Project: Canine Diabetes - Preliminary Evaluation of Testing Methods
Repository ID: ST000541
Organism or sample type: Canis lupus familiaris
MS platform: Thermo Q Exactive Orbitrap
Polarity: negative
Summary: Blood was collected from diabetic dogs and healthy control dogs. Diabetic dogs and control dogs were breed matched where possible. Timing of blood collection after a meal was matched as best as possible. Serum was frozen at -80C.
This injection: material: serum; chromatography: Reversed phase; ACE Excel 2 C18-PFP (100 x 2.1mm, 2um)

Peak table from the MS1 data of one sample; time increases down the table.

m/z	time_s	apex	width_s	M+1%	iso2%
257.977	241	9.8e4	14	-	-
378.980	242	6.4e5	12	16	-
268.942	242	2.3e5	11	-	-
89.075	242	1.5e5	2	-	-
189.974	242	1.2e5	2	-	-
100.988	242	1.3e5	4	-	-
206.996	242	1.0e5	13	-	-
162.839	242	3.6e5	13	-	-
401.965	242	1.8e5	13	-	-
370.992	242	1.1e5	11	-	-
108.021	242	2.2e5	15	-	-
164.836	242	1.3e5	13	-	-
324.987	242	8.5e4	14	-	-
203.973	243	9.5e4	14	-	-
190.990	243	6.9e5	15	-	-
506.922	243	9.7e4	10	-	-
153.023	243	8.3e4	7	-	-
518.901	243	8.0e4	16	-	-
185.043	243	8.8e4	5	-	-
188.711	243	7.6e4	3	-	-
406.923	243	3.5e5	17	-	-
88.899	243	1.3e5	5	-	-
79.957	244	4.5e5	3	-	-
189.257	244	9.9e4	3	-	-
328.958	244	7.8e4	18	-	-
89.075	244	1.3e5	2	-	-
324.962	244	8.9e4	18	-	-
246.945	244	2.1e5	20	-	-
332.901	244	7.7e4	14	-	-
88.901	244	8.2e4	2	-	-
123.009	244	1.3e5	18	-	-
89.076	245	1.2e5	2	-	-
202.965	245	2.3e5	16	-	-
257.819	245	1.6e5	16	-	-
100.988	246	1.6e5	5	-	-
260.023	247	2.9e5	9	-	-
278.980	247	1.0e5	33	-	-
189.058	248	8.5e4	3	-	-
100.988	251	1.6e5	1	-	-
188.093	251	1.8e5	6	6	-
72.992	252	2.9e5	62	-	-
115.040	253	8.7e4	16	-	-
89.075	253	9.7e4	3	-	-
100.988	254	1.4e5	4	-	-
79.957	254	8.9e4	1	-	-
89.076	255	7.7e4	2	-	-
92.007	256	1.7e5	2	-	-
89.010	258	2.3e5	8	-	-
88.899	259	1.3e5	3	-	-
89.075	259	1.4e5	2	-	-
88.901	260	1.1e5	2	-	-
89.077	260	9.5e4	1	-	-
100.988	260	1.3e5	4	-	-
88.966	263	2.1e5	5	-	-
89.075	264	1.0e5	2	-	-
89.010	266	2.4e5	8	-	-
100.988	266	1.6e5	13	-	-
92.007	266	1.8e5	14	-	-
88.899	267	9.1e4	1	-	-
319.067	267	3.3e5	6	15	-
89.075	267	1.3e5	4	-	-
88.901	268	7.4e4	5	-	-
409.062	269	9.1e4	5	-	-
88.899	272	1.1e5	3	-	-
88.965	272	2.3e5	10	-	-
89.010	273	2.4e5	3	-	-
89.075	273	1.3e5	4	-	-
418.903	274	2.1e5	119	-	-
89.077	274	1.0e5	3	-	-
88.901	274	1.0e5	1	-	-
92.007	274	1.8e5	7	-	-
262.935	276	5.2e5	272	-	-
150.963	276	9.8e4	258	-	-
100.988	278	1.4e5	5	-	-
131.035	280	1.9e5	6	5	-
88.899	280	1.1e5	4	-	-
284.917	280	7.2e4	108	-	-
89.075	280	1.4e5	2	-	-
88.901	282	1.0e5	3	-	-
89.076	282	1.3e5	2	-	-
92.007	283	1.7e5	5	-	-
196.921	283	1.0e5	155	-	-
164.836	286	1.0e5	12	-	-
218.946	286	5.3e5	283	-	-
88.966	286	2.4e5	3	-	-
382.099	288	2.8e5	8	15	-
162.839	288	2.8e5	16	-	-
232.974	288	2.3e5	94	-	-
92.007	289	1.7e5	4	-	-
89.010	289	2.4e5	5	-	-
93.008	289	9.6e4	244	-	-
88.899	290	7.5e4	1	-	-
89.075	290	1.0e5	3	-	-
89.076	290	8.2e4	1	-	-
88.901	290	7.4e4	1	-	-
88.966	291	2.3e5	4	-	-
92.007	291	1.9e5	6	-	-
100.988	292	1.7e5	19	-	-
89.010	292	2.3e5	8	-	-
117.056	293	1.9e5	7	-	-
232.028	293	1.6e5	6	12	-
92.007	296	1.9e5	6	-	-
89.075	296	1.5e5	2	-	-
88.899	297	1.5e5	3	-	-
89.077	297	7.4e4	2	-	-
198.936	298	1.8e5	221	-	-
222.947	298	1.0e5	265	-	-
88.965	300	2.3e5	11	-	-
89.075	301	1.6e5	3	-	-
88.899	301	1.2e5	2	-	-
88.900	302	1.7e5	1	-	-
88.899	304	8.3e4	2	-	-
92.007	305	1.8e5	6	-	-
172.940	306	2.7e5	272	-	-
89.075	306	1.2e5	2	-	-
88.965	307	2.1e5	4	-	-
228.960	309	4.1e5	290	-	-
240.928	309	1.4e5	121	-	-
88.965	314	2.4e5	14	-	-
89.011	315	1.5e5	1	-	-
89.075	315	7.5e4	2	-	-
117.056	316	7.5e4	7	-	-
208.917	318	7.7e4	121	-	-
89.075	318	1.4e5	1	-	-
88.899	319	1.2e5	3	-	-
89.077	319	8.1e4	1	-	-
134.994	319	2.9e5	274	-	-
100.988	319	1.6e5	53	-	-
88.901	320	1.0e5	2	-	-
89.076	322	8.2e4	3	-	-
307.929	324	1.0e5	118	-	-
88.965	325	2.3e5	6	-	-
88.899	326	7.9e4	2	-	-
89.010	331	2.4e5	12	-	-
88.899	332	9.1e4	1	-	-
89.075	332	1.3e5	2	-	-
88.901	332	7.6e4	1	-	-
89.010	333	2.2e5	3	-	-
92.007	333	1.8e5	28	-	-
224.963	334	7.3e4	112	-	-
220.065	335	3.7e5	8	-	-
88.965	336	2.3e5	13	-	-
356.085	337	3.8e5	6	16	-
402.090	337	1.7e5	5	14	-
266.089	338	1.7e5	6	-	-
145.051	338	1.1e5	9	8	-
380.082	338	8.9e4	6	20	-
88.899	338	8.2e4	2	-	-
134.047	338	4.8e5	7	7	-
89.075	338	1.1e5	2	-	-
92.007	340	1.9e5	13	-	-
89.010	340	2.2e5	16	-	-
185.043	345	1.0e5	5	-	-
88.965	346	1.8e5	5	-	-
88.965	348	1.8e5	4	-	-
89.075	349	1.2e5	3	-	-
88.899	349	1.1e5	2	-	-
88.901	349	8.1e4	3	-	-
220.065	349	5.9e5	5	11	5
93.007	350	8.6e4	16	-	-
89.010	350	1.8e5	13	-	-
92.007	351	1.8e5	2	-	-
245.114	351	1.6e5	4	16	-
92.007	352	1.8e5	2	-	-
189.999	352	7.6e4	40	-	-
264.055	353	1.3e5	7	15	-
88.966	353	1.8e5	11	-	-
100.988	355	1.0e5	6	-	-
291.003	356	7.7e4	5	-	-
247.013	357	2.2e5	5	-	-
185.043	357	5.9e5	5	6	-
175.014	357	1.3e5	5	-	-
71.050	357	8.3e4	5	-	-
229.033	357	2.2e5	5	9	-
115.040	357	1.4e5	6	-	-
316.078	357	1.7e5	3	14	-
160.842	358	3.9e5	15	-	-
162.839	358	3.5e5	14	-	-
92.007	358	1.8e5	8	-	-
164.836	359	1.2e5	12	-	-
230.013	362	9.5e4	8	-	-
164.957	363	8.1e4	119	-	-
75.008	364	1.7e5	34	-	-
100.988	364	8.6e4	6	-	-
313.097	364	7.4e4	2	-	-
201.015	364	8.4e4	43	-	-
131.035	365	2.1e5	4	-	-
148.025	365	1.6e5	50	-	-
149.009	365	8.6e4	38	-	-
397.031	365	4.0e5	3	-	-
325.032	365	2.8e5	3	17	33
368.084	365	2.3e5	3	18	-
403.074	365	1.2e5	3	19	-
352.090	365	1.1e5	2	-	-
330.070	365	1.1e5	2	-	-
441.021	365	1.0e5	3	-	-
365.085	365	9.3e4	3	-	-
581.160	365	8.1e4	2	33	-
134.023	365	7.4e4	3	-	-
557.136	365	6.9e5	2	25	6
625.153	365	3.8e5	2	30	9
803.235	365	3.2e5	2	41	12
381.067	365	2.8e5	2	13	-
365.051	365	2.7e5	3	14	-
571.131	365	2.3e5	2	28	33
311.063	365	1.7e5	2	20	-
647.132	365	1.2e5	2	34	-
825.218	365	1.1e5	2	42	-
284.076	365	9.2e4	2	-	-
269.089	366	4.7e5	3	13	-
619.106	366	1.7e5	2	26	-
155.010	366	9.6e4	41	-	-
115.015	366	9.2e4	82	-	-
413.003	366	8.2e4	3	16	-
403.048	366	1.4e5	4	-	-
92.007	366	2.1e5	17	-	-
112.004	367	1.9e5	65	-	-
115.999	367	9.6e4	52	-	-
158.009	367	1.0e5	44	-	-
92.025	368	1.7e5	16	-	-
298.917	368	1.4e5	6	-	-
160.026	369	9.1e4	13	-	-
146.010	369	1.2e5	50	-	-
92.025	369	1.8e5	1	-	-
103.015	369	1.6e5	90	-	-
88.965	369	1.4e5	18	-	-
89.075	369	7.2e4	3	-	-
92.025	371	1.7e5	1	8	-
181.037	371	1.3e5	3	-	-
277.086	372	1.5e5	3	12	-
99.020	372	1.2e5	14	-	-
92.025	372	1.8e5	1	-	-
89.010	372	1.3e5	8	-	-
159.066	372	2.7e5	3	8	-
169.098	373	1.5e5	3	9	-
142.087	373	1.0e5	3	-	-
318.061	373	6.2e5	2	13	32
350.072	373	5.2e5	2	15	-
138.031	373	2.1e5	39	-	-
601.152	373	1.7e5	2	24	34
394.061	373	1.2e5	2	23	-
611.181	373	1.1e5	1	29	-
340.042	373	1.0e5	2	-	-
289.944	373	9.3e4	5	-	-
418.085	373	8.8e4	2	-	-
412.042	373	8.5e4	2	-	-
88.966	374	9.2e4	3	-	-
565.175	374	8.5e4	2	34	-
150.041	374	8.2e4	2	-	-
100.988	374	8.1e4	5	-	-
316.067	374	1.5e5	3	-	-
117.019	374	1.2e5	6	-	-
210.972	374	1.0e5	4	-	-
170.092	374	3.1e5	3	-	-
132.995	374	1.9e5	3	-	-
226.072	374	1.0e5	3	-	-
208.062	374	7.4e4	3	-	-
180.067	374	2.0e5	3	13	-
310.002	374	1.6e5	5	-	-
300.047	374	1.5e5	4	16	-
362.017	374	1.3e5	4	-	-
188.986	374	1.0e5	6	-	-
294.030	375	5.8e5	4	14	-
103.003	375	3.8e5	64	4	-
114.020	375	2.9e5	89	-	-
97.004	375	2.9e5	4	-	-
130.015	375	5.7e5	65	-	-
75.008	375	2.0e5	83	-	-
215.032	375	1.6e5	6	-	-
127.999	375	7.3e4	41	-	-
92.025	375	1.9e5	3	-	-
233.062	375	1.4e5	4	11	-
148.955	375	1.3e5	6	-	-
142.015	375	1.2e5	45	-	-
144.030	375	1.1e5	72	-	-
338.019	375	1.1e5	4	-	-
171.041	375	1.2e5	70	-	-
84.990	376	2.0e5	69	-	-
92.025	376	1.9e5	1	-	-
132.030	376	1.6e5	85	-	-
187.036	376	1.1e5	50	-	-
92.025	377	2.0e5	1	-	-
203.020	377	1.0e5	3	-	-
246.098	377	9.3e4	3	-	-
158.022	377	8.0e4	3	-	-
159.030	377	6.3e5	3	6	-
97.029	378	3.5e5	3	7	-
203.002	378	3.0e5	6	-	-
270.977	378	2.3e5	3	8	-
198.978	378	1.5e5	3	-	-
276.994	378	1.2e5	3	-	-
252.996	378	9.4e4	3	-	-
305.054	378	1.5e5	2	15	34
139.015	378	1.1e5	61	-	-
347.098	378	8.1e4	2	-	-
315.083	379	1.3e5	2	19	-
137.036	379	1.5e5	91	5	-
92.025	379	2.0e5	3	-	-
522.146	380	8.8e4	2	28	-
92.007	381	2.0e5	4	-	-
368.071	381	6.2e5	2	13	3
346.089	381	4.0e5	2	-	-
256.094	381	1.2e5	2	-	-
369.130	381	9.3e4	2	18	-
358.042	381	8.9e4	2	9	33
430.042	381	7.2e4	2	18	-
390.079	381	5.9e5	2	16	3
412.061	381	2.7e5	2	16	-
206.997	381	2.5e5	4	8	-
601.174	381	9.8e4	2	33	-
329.062	381	7.8e4	2	-	-
159.077	382	1.5e5	3	9	-
326.124	382	1.5e5	3	17	-
116.072	382	1.4e5	3	-	-
102.019	383	1.3e5	84	-	-
169.025	383	1.3e5	60	-	-
88.965	383	1.1e5	5	-	-
278.064	383	1.1e5	2	-	-
220.976	384	1.9e5	5	9	-
220.065	384	1.8e5	2	17	-
92.025	386	2.1e5	7	-	-
118.015	386	2.0e5	91	-	-
92.007	387	1.8e5	4	-	-
156.067	387	1.4e5	14	-	-
88.965	387	1.0e5	6	-	-
92.025	387	2.1e5	1	-	-
294.066	388	7.7e4	3	31	-
204.981	388	1.8e5	12	8	-
92.025	389	2.1e5	5	-	-
236.056	389	8.4e4	2	-	-
253.083	389	4.6e5	3	13	-
190.051	389	4.4e5	2	12	-
275.065	389	2.7e5	2	12	-
337.035	389	7.6e4	2	-	-
209.093	390	7.3e4	2	-	-
173.045	390	2.6e5	3	9	-
249.007	390	7.9e4	4	-	-
92.007	393	2.0e5	10	-	-
92.025	394	2.1e5	2	-	-
283.068	394	7.9e4	2	-	-
88.966	394	9.3e4	4	-	-
303.083	395	1.3e5	2	-	-
293.055	395	1.0e5	2	-	-
157.025	397	1.5e5	72	-	-
188.093	397	9.3e4	3	-	-
92.025	397	2.1e5	4	-	-
308.099	398	5.4e5	2	12	3
286.091	398	5.3e5	2	14	-
254.080	398	3.2e5	2	11	33
330.081	398	1.3e5	2	13	-
276.062	398	1.2e5	2	-	-
348.061	398	1.1e5	2	14	-
437.214	398	8.4e4	1	22	-
203.002	398	2.6e5	4	-	-
142.087	398	1.9e5	3	9	-
92.007	398	1.9e5	3	-	-
169.098	398	2.5e5	3	12	-
88.966	399	7.7e4	7	-	-
219.078	399	8.9e4	2	-	-
149.028	400	1.8e5	3	-	-
281.089	401	9.0e4	2	-	-
250.969	401	8.7e4	2	-	-
92.025	402	2.0e5	3	-	-
111.020	402	1.8e5	89	-	-
99.020	402	1.6e5	72	-	-
96.009	402	1.3e5	87	-	-
129.019	402	1.3e5	4	-	-
160.842	402	6.0e5	50	3	95
146.961	402	3.0e5	316	-	-
126.020	402	8.9e4	75	-	-
92.007	403	2.0e5	6	-	-
296.100	403	7.4e4	2	-	-
327.094	404	2.1e5	2	15	-
153.031	404	1.0e5	81	-	-
86.024	404	8.9e4	70	-	-
317.066	404	7.7e4	2	-	-
365.135	404	8.9e4	2	24	-
214.108	404	7.6e4	2	-	-
225.088	404	3.7e5	3	11	-
92.025	404	2.1e5	5	-	-
130.087	404	3.4e5	2	8	-
143.071	405	2.0e5	2	-	-
168.067	406	1.1e5	2	-	-
265.083	407	1.2e5	2	16	-
246.992	407	9.4e4	5	-	-
98.024	407	2.4e5	122	-	-
261.985	407	1.1e5	2	-	-
235.072	408	1.8e5	2	19	-
305.088	408	8.5e4	2	-	-
286.984	408	9.0e4	3	-	-
187.109	408	8.0e4	2	-	-
284.089	409	1.3e5	2	-	-
330.094	409	9.0e4	2	-	-
245.114	410	1.7e5	2	14	-
248.023	410	1.2e5	2	-	-
199.007	410	7.5e4	3	-	-
157.051	410	2.6e5	3	-	-
92.007	410	1.9e5	4	-	-
290.034	410	1.3e5	2	-	-
92.007	411	2.0e5	2	-	-
